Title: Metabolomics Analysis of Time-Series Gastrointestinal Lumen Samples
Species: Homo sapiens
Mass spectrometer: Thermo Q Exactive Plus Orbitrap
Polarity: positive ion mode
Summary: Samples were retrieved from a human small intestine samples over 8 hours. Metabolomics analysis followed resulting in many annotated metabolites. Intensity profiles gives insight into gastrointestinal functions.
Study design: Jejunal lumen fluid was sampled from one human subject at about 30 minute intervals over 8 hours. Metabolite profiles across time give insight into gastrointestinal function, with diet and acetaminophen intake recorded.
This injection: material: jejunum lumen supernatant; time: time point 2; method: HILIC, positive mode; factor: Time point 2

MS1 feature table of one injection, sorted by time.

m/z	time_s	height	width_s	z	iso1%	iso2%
602.3156	488	1.7e5	3	-	-	-
214.0338	489	6.0e5	5	-	-	-
216.9234	489	1.3e5	4	-	-	-
287.0970	489	7.7e5	3	-	-	-
279.1382	489	6.0e5	3	-	-	-
265.1152	489	1.9e5	2	-	-	-
198.1773	489	1.8e5	12	-	-	-
142.9968	489	1.5e5	10	-	-	-
290.1720	490	2.9e5	3	-	-	-
390.1782	490	1.7e5	2	-	-	-
80.9481	490	1.6e5	4	-	-	-
320.1824	490	1.5e5	2	-	-	-
179.0599	491	3.1e5	2	-	-	-
276.1564	491	3.1e5	3	-	-	-
75.1000	492	2.1e6	5	-	-	-
93.0740	492	2.0e6	1	-	-	-
269.1847	492	2.0e6	2	-	-	-
115.1233	492	1.7e6	11	-	-	-
139.0673	492	1.2e6	2	-	-	-
154.0591	492	1.2e6	3	-	-	-
214.1022	492	1.1e6	127	-	-	-
291.1668	492	4.5e5	2	-	-	-
136.0485	492	4.5e5	2	-	-	-
173.0521	492	3.2e5	2	-	-	-
446.2621	492	3.0e5	3	1	15	-
288.1477	492	2.6e5	2	-	-	-
263.1472	492	2.6e5	1	-	-	-
203.1761	492	2.4e5	3	-	-	-
247.1297	492	2.3e5	3	-	-	-
142.0043	492	2.1e5	17	-	-	-
499.1945	492	1.4e5	2	-	-	-
170.0330	492	1.3e5	2	-	-	-
468.2442	492	1.3e5	2	-	-	-
401.2881	492	1.2e6	3	1	21	-
266.1669	492	1.1e6	2	-	-	-
117.1389	492	7.0e5	17	1	7	-
136.0931	492	5.8e5	3	-	-	-
137.0381	492	5.1e5	6	-	-	-
246.1456	492	3.4e5	3	-	-	-
352.1513	492	3.3e5	3	-	-	-
414.2281	492	3.1e5	2	-	-	-
134.0897	492	3.1e5	2	-	-	-
268.1276	492	2.2e5	2	-	-	-
133.0741	492	1.8e5	2	-	-	-
138.0443	492	6.9e5	6	-	-	-
335.0957	492	2.1e5	4	-	-	-
472.3251	492	1.8e5	2	-	-	-
298.1383	492	1.6e5	2	-	-	-
379.1637	493	1.3e6	2	-	-	-
90.0552	493	9.3e5	3	-	-	-
302.1220	493	4.5e5	6	-	-	-
376.1449	493	4.4e5	2	-	-	-
260.1613	493	3.1e5	2	-	-	-
566.3315	493	1.9e5	1	-	-	-
205.1187	493	1.9e5	2	-	-	-
227.1013	493	1.8e5	2	-	-	-
217.1300	493	1.6e5	2	-	-	-
381.1376	493	1.6e5	3	-	-	-
776.8997	493	1.6e5	2	-	-	-
316.1662	493	5.8e5	2	-	-	-
315.1598	493	5.1e5	2	-	-	-
424.1828	493	2.7e5	2	-	-	-
262.1292	493	2.2e5	3	-	-	-
588.3126	493	1.7e5	2	-	-	-
261.0492	494	1.7e6	3	1	4	6
61.2674	494	7.2e5	3	-	-	-
61.2684	494	4.5e5	3	-	-	-
246.0722	494	4.0e5	3	-	-	-
61.0400	494	3.5e5	3	-	-	-
74.1079	494	3.2e5	6	-	-	-
205.0827	494	2.4e5	2	-	-	-
332.1826	494	2.1e5	2	-	-	-
214.1453	494	5.4e5	11	-	-	-
524.2072	494	1.4e5	2	-	-	-
72.0810	495	1.7e6	9	-	-	-
232.1300	495	2.0e5	2	-	-	-
254.1119	495	1.8e5	2	-	-	-
337.1115	495	1.8e5	4	-	-	-
214.0355	495	5.5e5	2	-	-	-
269.1617	496	6.0e5	4	-	-	-
214.0306	496	5.3e5	3	-	-	-
600.2639	496	2.1e5	2	-	-	-
348.1776	497	4.0e5	2	-	-	-
373.2820	497	3.0e5	3	-	-	-
247.1298	497	2.3e5	2	-	-	-
557.3777	497	1.4e5	3	-	-	-
266.1607	497	1.7e6	5	1	14	-
116.1073	497	1.6e6	3	-	-	-
134.1179	497	6.9e5	47	-	-	-
524.3202	497	2.3e5	2	-	-	-
281.1140	497	1.5e5	2	-	-	-
262.6639	497	1.4e5	2	-	-	-
102.1280	498	1.5e6	9	-	-	-
122.0967	499	7.5e5	26	-	-	-
214.0347	499	5.7e5	4	-	-	-
74.0853	499	3.0e5	7	-	-	-
74.0944	499	2.9e5	11	-	-	-
90.9769	499	2.4e5	7	-	-	-
431.3854	499	2.4e5	30	-	-	-
317.1829	499	2.1e5	2	-	-	-
440.2548	499	1.5e5	3	2	73	-
129.1026	499	2.0e5	8	-	-	-
347.1935	500	2.9e5	2	-	-	-
226.9518	500	1.9e5	6	-	-	-
214.0622	500	1.4e5	11	-	-	-
456.3191	500	3.0e5	5	1	28	-
118.0615	500	2.9e5	2	-	-	-
375.1886	500	1.4e5	5	-	-	-
83.0606	501	7.9e5	16	1	9	-
316.6930	501	2.5e5	4	2	32	-
318.1670	501	2.2e5	3	-	-	-
129.0662	501	1.1e6	3	1	3	-
214.0311	502	6.0e5	3	-	-	-
444.2465	502	1.8e5	3	-	-	-
116.1073	502	1.5e6	5	-	-	-
217.1189	502	7.4e5	4	1	9	-
146.9808	502	3.4e5	30	-	-	-
348.1777	502	3.1e5	5	-	-	-
406.1332	502	2.1e5	3	-	-	-
169.0613	503	7.8e5	2	-	-	-
373.2820	503	7.1e5	3	1	25	-
164.0299	503	2.8e5	4	-	-	-
370.1595	503	1.5e5	3	-	-	-
390.1881	503	1.5e5	3	-	-	-
120.0659	503	5.6e5	3	-	-	-
112.0872	503	3.7e5	5	-	-	-
315.1331	503	1.8e5	3	-	-	-
79.0916	504	4.5e5	3	-	-	-
107.0867	504	3.7e5	3	-	-	-
124.0911	504	1.9e5	3	-	-	-
72.0810	504	1.4e6	2	-	-	-
458.3099	504	6.5e5	3	1	19	-
488.3205	504	3.8e5	3	1	21	-
198.1774	504	1.8e5	6	-	-	-
439.1435	504	1.5e5	3	-	-	-
116.1073	504	1.4e6	5	-	-	-
501.2755	504	2.2e5	2	2	53	-
637.3299	504	1.8e5	2	-	-	-
367.1986	504	1.7e5	4	-	-	-
615.3480	505	2.2e5	3	1	45	-
288.1563	505	1.9e5	3	-	-	-
747.8427	505	1.6e5	3	2	92	-
144.9826	506	8.3e5	32	-	-	-
317.1828	506	1.7e5	2	-	-	-
540.8073	506	1.6e5	2	2	51	-
77.0388	507	1.4e6	10	-	-	-
214.0345	507	5.6e5	2	-	-	-
465.2389	507	4.0e5	2	1	20	-
282.1555	507	2.4e5	4	-	-	-
90.9769	507	2.1e5	7	-	-	-
487.2208	507	1.8e5	2	-	-	-
486.2569	507	1.4e5	1	-	-	-
214.1480	507	6.0e5	14	-	-	-
161.0925	507	2.1e5	3	-	-	-
142.0042	507	2.0e5	11	-	-	-
439.2675	507	1.6e5	3	-	-	-
75.1000	508	1.6e6	26	-	-	-
118.0654	508	2.3e6	4	-	-	-
72.0810	508	1.4e6	3	-	-	-
214.0300	508	4.8e5	4	-	-	-
226.9519	508	1.4e5	4	-	-	-
311.1246	508	1.4e5	3	-	-	-
214.1092	508	2.9e5	26	-	-	-
276.1563	508	1.9e5	4	-	-	-
83.0606	508	7.2e5	3	-	-	-
90.0916	508	3.7e5	31	-	-	-
389.2041	508	1.5e5	3	-	-	-
205.1186	508	1.5e5	3	-	-	-
60.0448	509	7.0e5	65	-	-	-
374.2044	509	3.2e5	3	-	-	-
396.1867	509	1.5e5	3	-	-	-
326.1334	509	2.2e5	3	-	-	-
72.0810	510	1.5e6	3	-	-	-
116.1073	510	1.4e6	10	-	-	-
304.1512	510	6.3e5	3	1	14	-
401.2880	510	1.9e5	3	-	-	-
118.0654	510	2.3e6	2	-	-	-
509.1491	510	5.1e5	3	1	13	-
367.1224	510	5.0e5	3	-	-	-
202.0692	510	4.0e5	2	-	-	-
337.1116	510	2.8e5	4	-	-	-
161.1288	510	1.4e5	3	-	-	-
224.2012	510	1.3e5	3	-	-	-
280.1399	510	1.1e6	4	1	13	-
122.0967	510	8.5e5	17	-	-	-
120.0035	510	4.3e5	3	-	-	-
76.0395	511	3.9e5	3	-	-	-
302.1220	511	1.4e5	3	-	-	-
644.3268	511	1.3e5	2	-	-	-
83.0606	512	6.9e5	8	-	-	-
439.1434	512	2.0e5	5	-	-	-
142.0042	512	1.9e5	8	-	-	-
317.1076	512	1.9e5	2	-	-	-
214.0677	512	1.4e5	8	-	-	-
85.0285	512	9.6e5	1	-	-	-
214.0329	512	6.3e5	19	-	-	-
418.1566	512	3.7e5	3	-	-	-
74.0850	512	2.5e5	16	-	-	-
524.2364	512	1.8e5	2	-	-	-
367.1111	513	1.1e6	4	1	14	-
